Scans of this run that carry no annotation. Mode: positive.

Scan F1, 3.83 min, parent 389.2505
          mz          int
     51.0005           27
     53.9917           37
    100.0784           39
    104.0704          146
    302.2066           34
    370.2885           43
    389.2501         1000

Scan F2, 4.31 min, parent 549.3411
          mz          int
     59.9758           43
     79.0133           45
    299.1749          382
    300.1828         1000
    301.1888           94
    313.1938           52
    327.2946           64
    425.2655          105
    499.0971           56
    549.3453          166

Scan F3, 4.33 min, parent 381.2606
          mz          int
     61.0661           39
     63.0405           39
     97.0645           61
    123.0414           68
    381.2632         1000

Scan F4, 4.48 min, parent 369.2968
          mz          int
     75.0618           54
     91.9527           63
    116.0438           58
    123.0415           71
    209.0788           66
    369.2984         1000

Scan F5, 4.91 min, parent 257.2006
          mz          int
     53.0475           25
    104.9514           29
    134.0961          129
    140.0681          395
    213.1386           74
    257.2014         1000

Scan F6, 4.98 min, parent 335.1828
          mz          int
     57.9809           28
    156.8889           37
    295.1360           43
    335.1829         1000

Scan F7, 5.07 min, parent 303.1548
          mz          int
     60.0485           63
     74.9862           68
     88.0914           75
     95.9524           69
     96.9030           69
    255.0188           80
    282.6876           82
    303.1543         1000

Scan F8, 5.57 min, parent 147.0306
          mz          int
     64.9276           21
     97.0075           46
    122.0192           62
    123.9643          107
    124.0148         1000
    142.0254          126
    147.0311           39

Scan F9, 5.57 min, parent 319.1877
          mz          int
     72.8837           54
     91.0178           70
    103.9535           69
    319.1891         1000

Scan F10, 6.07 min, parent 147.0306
          mz          int
     64.9276           28
     97.0073           43
    119.0854           29
    122.0189           49
    123.9642          128
    124.0148         1000
    142.0253          116
    147.0307           35

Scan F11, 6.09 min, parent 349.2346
          mz          int
    116.1169           69
    200.2519           69
    248.8727           73
    349.2342         1000

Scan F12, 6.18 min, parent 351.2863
          mz          int
     73.9801           46
     81.0699           46
     95.0853           51
    121.0994           61
    123.0413          114
    237.1095           72
    288.0630           59
    291.1563           61
    293.1343          144
    351.2872         1000

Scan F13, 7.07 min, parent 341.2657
          mz          int
    123.0415          109
    168.9634           44
    209.0787           40
    341.2663         1000

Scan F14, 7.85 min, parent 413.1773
          mz          int
    120.8903          287
    123.0414         1000
    209.0779          717
    250.7962          359
    276.1070          314
    321.3847          335
    411.4766          387

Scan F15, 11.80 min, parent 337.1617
          mz          int
     61.0421           26
     64.9777         1000
     90.9767           26
     91.8965           24
    123.0415           47
    184.8893           53
    200.9519          128
    205.9565           34
    223.0939           50
    235.1308           58
    279.1197           77
    296.1494           34
    337.1593          187

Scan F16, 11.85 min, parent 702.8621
          mz          int
     59.0794           24
     74.0093           27
     90.9766          542
    133.9489           31
    158.9640          577
    226.9514         1000
    294.9371           45
    362.9264          106
    406.1635           28
    490.4027           35

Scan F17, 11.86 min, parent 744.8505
          mz          int
     64.9777          630
     67.9435           60
     90.9766           73
    200.9521         1000
    226.9520           72
    336.9264          212
    362.3305           63
    376.4547           64
    404.9113           67

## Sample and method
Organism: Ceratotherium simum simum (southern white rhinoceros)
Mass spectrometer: Q Exactive
Setting: zoo
Extract: methanol-water (1:1)
Latitude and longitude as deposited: 32.88 N, 117.23 W
Sex: female
Material: feces
Method: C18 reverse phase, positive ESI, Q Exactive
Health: healthy
Study: SD Zoo - Rhino fecal samples 2019
Repository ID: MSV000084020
